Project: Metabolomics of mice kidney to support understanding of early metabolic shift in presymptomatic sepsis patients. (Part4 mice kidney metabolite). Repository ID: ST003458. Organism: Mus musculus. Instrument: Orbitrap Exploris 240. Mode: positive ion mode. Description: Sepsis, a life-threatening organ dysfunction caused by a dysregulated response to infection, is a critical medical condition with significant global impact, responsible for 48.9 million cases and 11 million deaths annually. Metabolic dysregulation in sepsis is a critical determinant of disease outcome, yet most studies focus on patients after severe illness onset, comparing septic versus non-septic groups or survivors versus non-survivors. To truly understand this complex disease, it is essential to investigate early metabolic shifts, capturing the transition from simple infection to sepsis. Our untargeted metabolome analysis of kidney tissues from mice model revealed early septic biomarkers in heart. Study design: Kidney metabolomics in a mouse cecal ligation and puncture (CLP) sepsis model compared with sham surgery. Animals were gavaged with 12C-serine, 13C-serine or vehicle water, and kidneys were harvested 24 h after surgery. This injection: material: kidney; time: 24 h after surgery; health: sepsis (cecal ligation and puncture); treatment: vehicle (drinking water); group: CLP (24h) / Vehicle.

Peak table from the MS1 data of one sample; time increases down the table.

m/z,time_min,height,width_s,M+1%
359.553,5.30,1.3e6,3,64
578.628,5.30,8.8e5,3,109
431.225,5.30,7.2e5,3,18
344.703,5.30,4.4e5,3,-
381.213,5.30,4.0e5,3,-
387.272,5.31,2.3e6,3,16
346.197,5.31,1.8e6,3,-
365.128,5.31,8.7e5,3,-
544.346,5.31,8.1e5,3,-
272.190,5.31,8.0e5,3,26
229.663,5.31,6.3e5,5,18
377.185,5.31,5.2e5,3,-
120.081,5.31,3.6e5,3,-
543.637,5.31,3.4e5,3,-
433.302,5.32,2.3e6,2,-
245.150,5.32,2.2e6,3,27
239.137,5.32,1.9e6,3,-
402.246,5.32,1.5e6,3,17
409.220,5.32,1.4e6,3,24
361.245,5.32,1.3e6,3,-
580.349,5.32,1.2e6,3,62
118.086,5.32,9.8e5,29,-
489.293,5.32,9.5e5,3,26
533.236,5.32,8.6e5,3,29
387.236,5.32,7.1e5,3,61
488.283,5.32,6.5e5,3,-
320.175,5.32,6.4e5,2,-
132.102,5.32,5.6e5,4,-
331.234,5.32,4.6e5,3,-
370.209,5.32,4.2e5,3,-
277.164,5.33,1.4e6,3,-
430.278,5.33,1.2e6,3,19
302.196,5.33,1.2e6,3,-
192.138,5.33,7.7e5,5,10
396.224,5.33,6.0e5,3,41
328.198,5.33,5.8e5,3,-
317.218,5.33,5.4e5,3,-
262.165,5.33,3.9e5,3,-
450.247,5.33,3.7e5,3,-
153.041,5.34,2.1e6,3,-
285.083,5.34,1.3e6,3,-
451.267,5.34,1.3e6,3,-
307.065,5.34,1.2e6,3,-
417.198,5.34,1.0e6,3,-
359.229,5.34,9.2e5,3,-
244.171,5.34,5.4e5,3,-
388.256,5.34,4.2e5,3,-
345.225,5.34,4.2e5,3,-
348.177,5.34,4.1e5,3,-
529.285,5.35,9.2e5,3,76
292.169,5.35,8.7e5,3,-
311.124,5.35,7.5e5,3,-
514.600,5.35,7.0e5,3,73
292.133,5.35,6.8e5,3,-
297.108,5.35,6.6e5,3,-
293.113,5.35,6.1e5,3,-
373.256,5.35,5.9e5,3,-
637.355,5.35,5.1e5,3,68
389.204,5.35,5.0e5,4,-
389.252,5.35,4.9e5,3,-
771.397,5.35,4.7e5,3,91
363.753,5.35,4.6e5,3,-
587.353,5.35,4.3e5,3,-
171.113,5.35,3.7e5,3,-
586.361,5.35,3.6e5,3,-
511.793,5.35,3.5e5,4,52
201.123,5.36,2.3e6,3,8
470.309,5.36,1.5e6,3,25
279.134,5.36,8.9e5,3,-
477.278,5.36,7.0e5,3,75
130.086,5.36,4.9e5,3,-
316.127,5.36,4.4e5,3,-
581.252,5.36,3.7e5,3,52
352.198,5.37,1.7e6,3,-
239.132,5.37,1.4e6,3,20
477.257,5.37,1.3e6,3,22
443.175,5.37,1.3e6,3,-
321.706,5.37,1.1e6,3,30
577.281,5.37,9.9e5,3,46
335.703,5.37,7.3e5,3,32
290.171,5.37,6.1e5,3,-
389.239,5.37,5.8e5,3,-
530.240,5.37,5.3e5,3,-
423.716,5.37,5.2e5,3,47
374.182,5.37,4.7e5,3,-
303.145,5.38,2.3e6,3,17
81.033,5.38,1.0e6,3,-
337.080,5.38,9.5e5,3,-
136.062,5.38,8.0e5,3,-
416.262,5.38,8.0e5,4,18
183.076,5.38,7.5e5,3,-
410.725,5.38,6.1e5,3,59
332.170,5.38,4.3e5,3,-
442.234,5.38,4.1e5,3,32
490.292,5.38,3.5e5,3,81
459.252,5.40,1.4e6,3,47
150.055,5.40,1.3e6,3,-
375.235,5.40,1.2e6,3,-
331.234,5.40,6.7e5,3,-
338.202,5.40,6.3e5,3,-
